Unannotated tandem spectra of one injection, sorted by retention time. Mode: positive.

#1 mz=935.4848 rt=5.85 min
m/z Intensity
341.182 100
244.129 26
342.185 18
488.250 7
526.270 6
395.233 6
245.131 5
822.411 5
120.081 5
708.326 5
821.404 4
104.051 4
343.189 4

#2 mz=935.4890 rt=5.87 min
m/z Intensity
341.182 100
935.498 56
244.128 37
342.184 20
477.122 11
120.080 11
395.230 7
708.326 7
821.422 5
341.098 5
278.151 5
147.076 5
488.249 4
909.138 4
343.193 4
296.155 4

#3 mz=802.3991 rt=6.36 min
m/z Intensity
337.274 100
338.277 24
220.036 21
556.303 11
250.046 4
152.071 4

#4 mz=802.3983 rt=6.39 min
m/z Intensity
337.273 100
338.277 30
220.037 20
556.302 13
268.061 6
339.280 6
197.128 5
437.187 5
802.395 4
311.120 4
557.302 4

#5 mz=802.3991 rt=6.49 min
m/z Intensity
556.303 100
337.274 94
557.307 38
338.277 18
538.294 18
586.316 17
140.070 9
152.070 9
220.036 9
802.398 8
188.092 8
539.302 8
558.310 7
478.295 6
294.073 6
604.326 5
170.079 5
122.059 5
587.324 5
368.156 4

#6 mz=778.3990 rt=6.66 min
m/z Intensity
313.275 100
532.303 99
533.307 35
514.292 21
562.308 19
314.278 18
220.036 13
294.076 10
563.317 10
778.394 9
188.092 9
184.075 9
580.331 9
437.199 9
337.275 8
152.070 7
365.103 7
534.300 6
515.292 6
454.296 5
122.058 4
438.200 4
544.311 4
140.070 4

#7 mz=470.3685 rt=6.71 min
m/z Intensity
133.085 100
89.059 53
423.176 50
405.161 40
177.113 26
453.344 18
259.228 11
215.199 11
85.100 10

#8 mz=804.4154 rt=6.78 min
m/z Intensity
558.320 100
339.289 76
559.323 30
152.070 22
340.293 17
588.329 16
540.308 14
606.340 10
804.414 10
220.036 8
188.091 7
768.393 7
480.310 6
541.312 6
140.071 6
589.330 6
560.325 5
122.059 5
294.074 5
607.344 4

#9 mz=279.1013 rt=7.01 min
m/z Intensity
167.085 100
195.080 65
178.076 46
179.083 34
223.074 24
177.070 23
205.073 18
165.070 15
152.061 15
194.073 12
166.075 8
168.087 8
184.072 7
196.083 6
224.076 5
180.086 4

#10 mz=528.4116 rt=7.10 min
m/z Intensity
133.085 100
89.058 51
177.112 42
511.381 19
371.230 15
185.190 13
85.102 13
229.217 12
203.051 10
340.294 9
134.088 9
313.272 8
273.239 8
141.161 7
221.139 7
117.089 6
437.208 6
528.412 5
186.081 5
341.297 5
131.068 5
512.384 5
339.294 4

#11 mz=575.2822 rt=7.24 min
m/z Intensity
575.283 100
455.338 6
184.072 4
299.159 2
455.305 2
313.267 2
133.086 2

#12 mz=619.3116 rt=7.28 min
m/z Intensity
619.311 100
540.006 65
477.989 20
558.016 18
475.996 13
393.969 9
415.973 8
455.990 8
413.978 6
331.954 5
499.361 5
351.959 4
541.008 3
289.948 3
457.983 3

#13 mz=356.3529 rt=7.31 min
m/z Intensity
356.353 100
338.342 14
106.086 7
339.349 4
88.076 3
163.077 3
105.033 2

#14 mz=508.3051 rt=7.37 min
m/z Intensity
367.286 100
368.288 28
505.319 25
184.076 18
505.819 14
506.326 8
339.295 6
104.108 5
279.035 4
109.100 4
265.254 4

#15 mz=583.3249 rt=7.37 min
m/z Intensity
155.010 100
341.306 28
342.309 10
98.985 9
267.264 8
317.063 7
581.373 6
123.118 5
133.086 5
429.323 5
156.015 4
173.021 4

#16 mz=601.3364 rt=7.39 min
m/z Intensity
341.306 100
342.309 23
155.010 13
98.985 4

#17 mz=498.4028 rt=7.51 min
m/z Intensity
133.087 100
89.061 67
184.074 60
177.114 42
415.185 31
433.193 27
327.205 25
481.371 23
155.179 18
199.205 16
85.099 14
328.206 13

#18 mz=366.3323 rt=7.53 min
m/z Intensity
307.263 100
308.267 22
366.334 16
322.314 6
95.085 6
81.067 5
121.102 5
123.118 5

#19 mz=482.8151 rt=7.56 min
m/z Intensity
341.306 100
342.311 28
310.312 18
121.065 6
311.313 5
247.207 4

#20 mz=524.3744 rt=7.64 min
m/z Intensity
184.074 100
524.374 26
104.107 20
185.077 6
506.364 5
125.000 5
341.306 5

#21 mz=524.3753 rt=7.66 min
m/z Intensity
184.074 100
524.375 24
104.107 23
185.077 7
125.000 6
506.365 5

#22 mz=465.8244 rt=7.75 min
m/z Intensity
463.306 100
464.310 35
133.087 15
89.060 7
253.217 5
177.112 4

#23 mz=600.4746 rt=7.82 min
m/z Intensity
133.087 100
177.113 51
89.061 44
583.446 28
600.473 14
415.263 13
257.247 12
169.196 11
134.090 11
221.140 10
301.277 9
213.223 9
584.451 9
85.102 8
178.116 8
365.107 7
305.247 7
87.046 7
131.074 6
99.120 6
113.134 5
597.389 5
261.223 5
117.091 5
165.098 4
90.064 4

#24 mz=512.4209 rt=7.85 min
m/z Intensity
133.087 100
89.060 63
177.115 31
495.399 24
327.202 17
184.075 17
169.196 16
85.103 14
257.250 13
90.063 11
283.176 11
279.042 11
301.278 10
178.117 10
104.108 10
221.143 9
496.410 8
127.152 8
117.091 7
213.223 7
99.118 7

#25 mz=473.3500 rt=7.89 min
m/z Intensity
473.350 100
261.222 2
133.088 2
195.126 2
315.185 2
318.993 1

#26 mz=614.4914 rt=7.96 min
m/z Intensity
184.076 100
133.087 77
177.113 36
89.059 33
597.469 18
270.319 13
415.259 13
185.080 13
221.138 12
614.494 10
183.212 8
612.413 7
611.414 7
365.105 6
127.150 6
271.264 6
315.292 6
598.465 5
327.215 5
134.087 5
559.298 5

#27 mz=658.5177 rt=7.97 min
m/z Intensity
133.086 100
177.115 49
89.060 46
184.075 46
658.516 33
655.435 32
183.212 19
309.282 19
365.109 19
459.294 16
641.486 16
318.988 13
656.387 12
127.149 12
221.137 11
283.269 11
90.062 10
103.078 9
178.115 9
393.212 8
656.733 8
265.167 8
87.045 8
223.156 8

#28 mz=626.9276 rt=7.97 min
m/z Intensity
624.042 100
133.087 47
177.114 42
89.061 32
625.391 19
623.045 19
144.075 15
625.050 13
270.322 13
377.216 11
89.043 10
147.107 10
501.378 10
85.103 10
134.092 9
309.280 9
90.065 8
102.067 8
155.099 8
221.146 8
333.187 7
166.091 7
482.273 7
626.921 6
541.020 6

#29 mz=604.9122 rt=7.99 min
m/z Intensity
603.322 100
184.075 98
467.377 57
133.088 29
365.110 14
177.112 11
89.061 11
261.226 9
109.101 8
305.255 8
468.387 7
85.103 7
229.147 5
283.268 5
178.117 5
309.277 5
173.121 4
185.077 4
377.216 4

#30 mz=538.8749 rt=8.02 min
m/z Intensity
133.088 100
177.115 46
89.062 44
144.079 26
102.068 25
333.194 21
166.091 20
221.142 16
377.216 14
124.081 14
365.114 12
134.091 11
289.167 11
525.295 10
117.094 9
155.102 9
131.071 8
87.045 8
419.231 8
178.117 7
80.055 7

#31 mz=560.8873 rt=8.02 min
m/z Intensity
133.086 100
89.061 98
177.114 78
333.194 39
144.078 33
166.091 28
155.100 19
175.101 18
134.089 16
377.223 15
133.110 15
71.086 15
124.084 15
289.167 14
188.103 13

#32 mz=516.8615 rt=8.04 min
m/z Intensity
133.087 100
89.061 72
177.115 46
144.079 28
333.191 22
377.221 21
102.067 17
166.092 13
419.228 11
134.089 11
375.202 11
457.314 9
155.100 9
222.137 9
85.103 9
124.083 8
113.132 8
435.220 8
494.314 8
399.281 8
463.251 7
221.142 7
247.088 7
188.100 7

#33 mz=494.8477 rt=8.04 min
m/z Intensity
133.087 100
89.061 59
177.115 47
377.220 25
333.193 24
166.094 19
289.163 19
144.077 18
124.083 16
102.069 11
188.106 11
221.143 10
184.073 9
178.119 9
413.297 9
255.232 9
146.096 8
375.202 8
482.277 8
481.250 7
391.201 7
421.247 7

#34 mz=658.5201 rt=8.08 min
m/z Intensity
133.087 100
177.114 55
459.287 45
309.282 36
89.060 28
658.518 21
221.142 17
134.092 8
460.289 7
175.098 6
183.210 6
365.110 5
178.119 5
371.236 5
415.257 5
283.178 5
515.388 5
310.287 5
87.046 4
309.195 4
641.501 4

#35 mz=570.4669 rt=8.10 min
m/z Intensity
133.087 100
371.234 52
89.061 41
177.114 37
372.240 10
221.142 8
327.203 8
134.091 8
283.176 6
570.467 4

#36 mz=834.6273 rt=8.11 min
m/z Intensity
831.514 100
133.088 92
184.076 87
832.015 81
834.629 71
832.516 48
177.114 44
89.061 38
309.283 34
817.603 19
833.020 18
221.140 14
271.267 14
183.215 13
575.505 13
653.484 12
365.113 11
117.092 10
310.288 10
283.270 9
227.240 9
818.594 9
131.071 8
353.226 7
315.298 7
265.169 7
134.092 6
777.473 6
635.394 6
87.045 6
185.079 5
831.915 5
219.123 5
654.490 5
85.102 5
178.120 5

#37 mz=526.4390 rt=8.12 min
m/z Intensity
133.087 100
327.206 59
89.061 56
177.113 43
283.180 11
134.090 9
328.212 9
239.153 6
178.118 5
195.122 5
221.143 4
90.065 4

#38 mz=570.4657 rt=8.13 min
m/z Intensity
133.087 100
177.114 66
371.232 63
89.061 39
309.281 14
134.090 12
372.235 11
327.202 11
221.140 10
283.179 9
570.466 7
175.098 6
393.218 5
265.165 5
135.094 5
199.205 5
178.120 4

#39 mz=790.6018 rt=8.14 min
m/z Intensity
133.087 100
787.486 86
787.986 82
184.074 68
177.115 50
309.283 49
788.490 47
89.061 42
790.602 41
337.209 24
788.982 23
773.577 22
377.275 19
310.287 19
774.578 18
533.427 16
183.215 15
615.513 15
435.232 15
283.267 14
80.949 12
271.267 12
393.235 11
113.135 10
633.516 10
493.396 10
117.092 10
439.246 10
134.093 9
338.216 9
605.555 9
439.323 7
87.045 7
127.150 7
175.100 7
227.238 7

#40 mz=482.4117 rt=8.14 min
m/z Intensity
133.087 100
283.178 90
89.061 43
177.115 42
195.123 14
239.153 11
284.187 10
134.090 10
178.119 8
90.065 6
151.097 5

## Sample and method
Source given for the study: food metagenome
MS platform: maXis
Method: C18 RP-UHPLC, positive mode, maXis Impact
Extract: ethanol
Material: Infant_formula_NFS
Project: GFOP - Food - Plate8 normalLQ
